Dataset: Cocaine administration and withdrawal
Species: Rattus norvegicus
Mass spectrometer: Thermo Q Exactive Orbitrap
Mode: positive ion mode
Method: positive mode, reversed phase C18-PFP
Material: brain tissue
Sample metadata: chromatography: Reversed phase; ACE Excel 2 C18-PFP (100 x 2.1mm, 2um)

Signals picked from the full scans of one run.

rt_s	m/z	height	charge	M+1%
338	890.2	4.2e4	-	-
338	342.1	3.5e4	-	-
338	682.3	3.2e4	-	-
338	749.5	3.1e4	-	-
339	327.3	8.7e4	1	25
339	305.3	4.0e4	-	-
339	878.8	3.9e4	1	59
339	361.3	4.5e4	-	-
339	526.5	3.1e4	-	-
339	495.3	2.7e4	-	-
340	96.2	9.1e4	-	-
340	104.4	4.8e4	-	-
340	363.3	4.2e4	-	-
340	539.2	2.7e4	-	-
341	357.2	1.1e5	1	28
341	373.5	6.6e4	-	-
341	735.7	5.3e4	1	72
341	614.5	3.6e4	-	-
341	453.4	3.4e4	1	46
341	476.5	3.1e4	-	-
341	433.1	2.6e4	-	-
341	337.3	1.1e5	1	28
341	339.3	5.3e4	-	-
341	303.3	4.4e4	-	-
341	733.5	4.1e4	-	-
341	613.9	4.1e4	-	-
341	366.5	3.9e4	-	-
341	900.5	2.9e4	-	-
341	663.8	2.6e4	-	-
341	735.1	7.3e4	-	-
341	615.6	5.0e4	-	-
341	616.7	5.0e4	-	-
341	331.3	4.6e4	-	-
341	298.2	4.2e4	-	-
341	716.4	3.4e4	-	-
341	335.3	3.3e4	-	-
341	366.3	3.2e4	-	-
341	365.3	3.1e4	-	-
341	605.6	2.9e4	-	-
341	584.3	2.8e4	-	-
341	693.6	2.7e4	1	62
341	367.3	2.6e4	-	-
341	828.7	2.6e4	-	-
341	281.3	2.6e4	-	-
341	626.5	2.6e4	-	-
342	609.4	7.1e4	-	-
342	164.4	4.6e4	-	-
342	824.5	4.4e4	-	-
342	548.2	3.4e4	-	-
342	634.3	2.6e4	-	-
342	457.5	2.6e4	-	-
342	162.0	2.6e4	-	-
342	808.9	2.8e4	-	-
342	385.1	2.6e4	-	-
344	721.2	9.7e4	1	47
344	308.3	3.6e4	-	-
344	797.7	3.5e4	1	60
344	268.4	2.8e4	-	-
345	274.6	3.0e4	-	-
345	300.2	9.3e4	-	-
345	315.1	4.9e4	1	35
345	329.3	3.6e4	-	-
346	282.8	4.8e4	-	-
346	363.2	2.8e4	-	-
346	332.1	4.5e4	-	-
347	288.5	4.8e4	1	28
347	256.9	4.5e4	-	-
347	204.2	3.5e4	-	-
347	157.2	2.9e4	-	-
348	632.3	6.3e4	-	-
348	607.6	5.4e4	-	-
348	637.6	3.5e4	1	59
348	587.4	3.1e4	-	-
348	635.4	2.7e4	-	-
348	191.2	8.0e4	-	-
348	898.5	7.1e4	1	73
348	375.0	6.1e4	-	-
348	408.5	5.4e4	-	-
348	599.6	5.4e4	-	-
348	582.3	4.8e4	-	-
348	598.4	4.5e4	-	-
348	633.3	4.4e4	-	-
348	717.5	4.0e4	-	-
348	466.4	3.5e4	-	-
348	479.2	3.3e4	-	-
348	597.5	2.9e4	-	-
348	461.3	2.8e4	-	-
348	491.8	2.6e4	-	-
348	628.2	2.6e4	-	-
348	589.5	2.6e4	-	-
349	827.7	5.0e4	-	-
349	284.4	4.5e4	-	-
349	405.9	3.6e4	-	-
349	924.5	3.6e4	-	-
349	875.5	3.5e4	-	-
349	551.4	2.7e4	1	57
349	416.8	6.2e4	-	-
349	886.6	3.1e4	-	-
350	641.6	6.1e4	-	-
350	815.7	4.6e4	1	73
